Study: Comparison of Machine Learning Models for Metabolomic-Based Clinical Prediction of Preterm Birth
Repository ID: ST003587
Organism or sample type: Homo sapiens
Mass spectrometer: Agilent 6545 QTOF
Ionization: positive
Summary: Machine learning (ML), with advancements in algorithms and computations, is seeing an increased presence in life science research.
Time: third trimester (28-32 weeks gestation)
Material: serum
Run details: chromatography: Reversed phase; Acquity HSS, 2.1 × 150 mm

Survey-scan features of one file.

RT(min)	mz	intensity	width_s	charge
1.31	337.041	2.2e3	12	-
1.31	188.060	5.5e2	5	-
1.31	139.074	5.4e2	7	-
1.31	175.048	5.4e2	11	-
1.31	326.991	5.0e2	4	-
1.32	276.216	2.1e3	16	-
1.32	162.017	5.1e2	8	-
1.34	260.966	5.8e2	13	-
1.35	159.063	1.4e3	6	-
1.35	118.122	1.1e3	12	-
1.35	269.185	8.3e2	9	-
1.35	156.036	6.2e2	15	-
1.35	131.929	5.5e2	24	-
1.35	261.094	1.1e3	8	-
1.36	238.013	8.2e2	15	-
1.37	115.075	5.7e2	8	-
1.38	154.084	1.2e3	6	-
1.38	262.096	5.7e2	8	-
1.38	200.090	6.9e2	8	-
1.39	154.047	3.1e3	15	-
1.40	69.070	5.3e2	5	-
1.41	259.025	9.8e2	12	-
1.43	217.104	1.7e3	8	-
1.44	94.017	5.4e2	22	-
1.44	199.058	1.7e3	14	-
1.44	94.504	1.1e3	14	-
1.44	284.098	7.0e2	13	-
1.45	269.054	2.1e3	32	-
1.45	137.019	7.2e2	67	-
1.46	72.937	1.4e3	75	-
1.47	188.000	1.0e3	15	-
1.47	146.118	6.9e2	4	-
1.47	311.064	6.5e2	5	-
1.47	114.025	5.6e2	17	-
1.47	117.054	1.2e3	5	-
1.47	219.017	9.4e2	6	-
1.47	191.972	8.2e2	12	-
1.47	223.049	5.1e2	28	-
1.49	154.123	5.0e2	7	-
1.49	86.518	2.3e3	12	-
1.49	226.068	5.1e2	8	-
1.50	240.084	2.4e3	6	-
1.50	249.028	8.7e2	6	-
1.50	211.069	8.3e2	6	-
1.50	224.128	6.7e2	6	-
1.50	85.498	5.0e2	17	-
1.50	143.117	3.4e3	5	1
1.50	162.998	6.6e2	5	-
1.51	312.111	1.9e3	5	1
1.51	215.089	1.6e3	7	-
1.51	228.084	1.0e3	6	-
1.51	175.060	5.5e2	6	-
1.52	176.030	7.2e2	6	-
1.52	269.087	1.7e3	7	1
1.52	213.123	1.0e3	7	-
1.52	186.149	9.4e2	8	-
1.54	250.105	9.0e2	4	-
1.56	316.136	2.2e3	7	-
1.56	154.084	1.8e3	5	-
1.56	229.067	1.1e3	14	-
1.56	307.043	7.0e2	5	-
1.56	393.190	7.5e2	5	-
1.56	232.026	7.0e2	7	-
1.57	216.055	1.1e3	6	-
1.57	354.143	5.4e2	8	-
1.57	280.091	2.3e3	7	-
1.57	128.070	2.0e3	6	-
1.57	163.048	7.5e2	7	-
1.57	217.154	6.8e2	4	-
1.58	109.076	9.4e2	5	-
1.58	365.140	8.5e2	9	1
1.58	327.191	5.7e2	5	-
1.60	98.060	2.1e3	6	-
1.60	190.108	1.3e3	6	-
1.62	181.026	6.4e2	5	-
1.62	138.052	2.2e3	6	-
1.64	178.010	4.8e2	59	-
1.65	186.056	7.6e2	6	-
1.68	66.004	1.5e3	42	-
1.68	251.136	1.1e3	5	-
1.68	150.052	2.7e3	11	-
1.68	152.069	1.8e3	16	-
1.69	153.066	3.3e3	7	-
1.69	97.969	7.6e2	112	-
1.69	198.989	5.6e2	12	-
1.70	225.123	5.9e2	7	-
1.70	88.075	6.4e2	6	-
1.71	204.123	9.4e2	8	-
1.71	247.105	7.2e2	11	-
1.72	116.070	3.1e3	7	-
1.72	146.118	1.0e3	6	-
1.72	102.001	5.7e2	5	-
1.72	246.206	8.4e2	6	-
1.72	165.063	7.5e2	6	-
1.72	156.036	5.1e2	18	-
1.73	237.035	1.4e3	6	-
1.73	323.064	6.9e2	6	-
1.74	175.060	2.4e3	5	-
1.74	162.036	1.2e3	6	-
1.75	190.046	6.7e2	7	-
